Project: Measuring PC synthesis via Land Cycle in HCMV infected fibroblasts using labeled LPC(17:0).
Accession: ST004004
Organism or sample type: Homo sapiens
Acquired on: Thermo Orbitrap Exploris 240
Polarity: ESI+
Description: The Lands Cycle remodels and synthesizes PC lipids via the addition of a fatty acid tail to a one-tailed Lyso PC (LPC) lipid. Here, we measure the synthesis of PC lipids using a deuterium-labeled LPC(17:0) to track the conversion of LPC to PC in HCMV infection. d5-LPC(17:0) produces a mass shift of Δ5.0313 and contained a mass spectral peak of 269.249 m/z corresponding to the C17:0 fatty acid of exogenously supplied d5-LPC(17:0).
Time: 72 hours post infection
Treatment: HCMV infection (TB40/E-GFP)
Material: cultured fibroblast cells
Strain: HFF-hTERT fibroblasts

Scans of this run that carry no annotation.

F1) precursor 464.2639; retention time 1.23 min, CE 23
mz,intensity
51.0436,870
77.0297,794
330.2072,773
386.6522,999
429.0670,797

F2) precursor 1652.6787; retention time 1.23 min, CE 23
mz,intensity
306.5916,983
315.8970,985
418.9642,999
506.2442,926
1249.2330,933

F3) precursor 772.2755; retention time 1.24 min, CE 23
mz,intensity
150.9247,726
391.2684,999
412.3241,816
415.8405,799
432.1447,773
462.7744,758
550.7416,949
623.3401,896
634.4689,779

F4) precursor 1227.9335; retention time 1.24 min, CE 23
mz,intensity
276.7820,816
546.1129,888
586.4511,847
1111.5104,999

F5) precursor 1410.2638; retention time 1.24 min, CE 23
mz,intensity
221.2679,885
250.0725,999
504.4661,925
528.7324,904
712.5603,984
855.1179,926
880.9743,911
945.9387,805
997.0785,817

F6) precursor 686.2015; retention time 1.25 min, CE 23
mz,intensity
108.9500,73
145.0643,60
201.9154,63
204.8583,60
221.0845,130
239.0950,86
341.0168,94
343.0159,86
347.6714,56
355.0701,386
356.0706,107
357.0671,362
359.0284,246
360.0278,157
361.0266,221
421.3303,67
429.0882,456
430.0885,394
431.0870,999
587.0338,58
660.4046,62
686.2010,161

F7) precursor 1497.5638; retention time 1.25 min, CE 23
mz,intensity
181.0613,575
201.2103,637
202.0886,999
226.1001,539
230.9821,600
578.4779,588
722.1318,554
1060.9272,536
1477.1451,561
1485.7374,511

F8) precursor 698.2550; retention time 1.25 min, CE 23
mz,intensity
83.9951,784
107.9935,999
124.8298,797
197.8785,827
317.1328,966
347.1382,830
405.6527,928
506.2957,941
629.1145,879
662.4774,908

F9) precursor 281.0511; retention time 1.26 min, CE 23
mz,intensity
116.8676,476
137.0281,491
148.8744,465
155.1155,495
187.0669,476
256.7279,518
265.9756,466
279.2646,437
281.0523,999

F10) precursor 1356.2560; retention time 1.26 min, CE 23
mz,intensity
162.0828,832
239.9075,766
873.3137,886
920.5842,940
937.0049,953
1184.9761,986
1205.5508,999
1280.7234,993

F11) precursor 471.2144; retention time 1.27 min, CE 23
mz,intensity
114.0267,207
202.0656,298
220.8906,169
376.3590,167
384.7378,181
471.2138,999

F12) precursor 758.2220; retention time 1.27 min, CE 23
mz,intensity
96.0637,48
149.0448,113
167.0556,78
212.8794,42
221.0845,115
225.0428,121
239.0947,223
245.2548,41
274.9911,38
281.0513,255
295.1038,69
299.0615,999
341.0186,85
355.0690,362
359.0278,350
369.1232,57
415.0366,386
429.0886,522
501.5996,42
503.1066,590
644.8170,42
758.2211,53
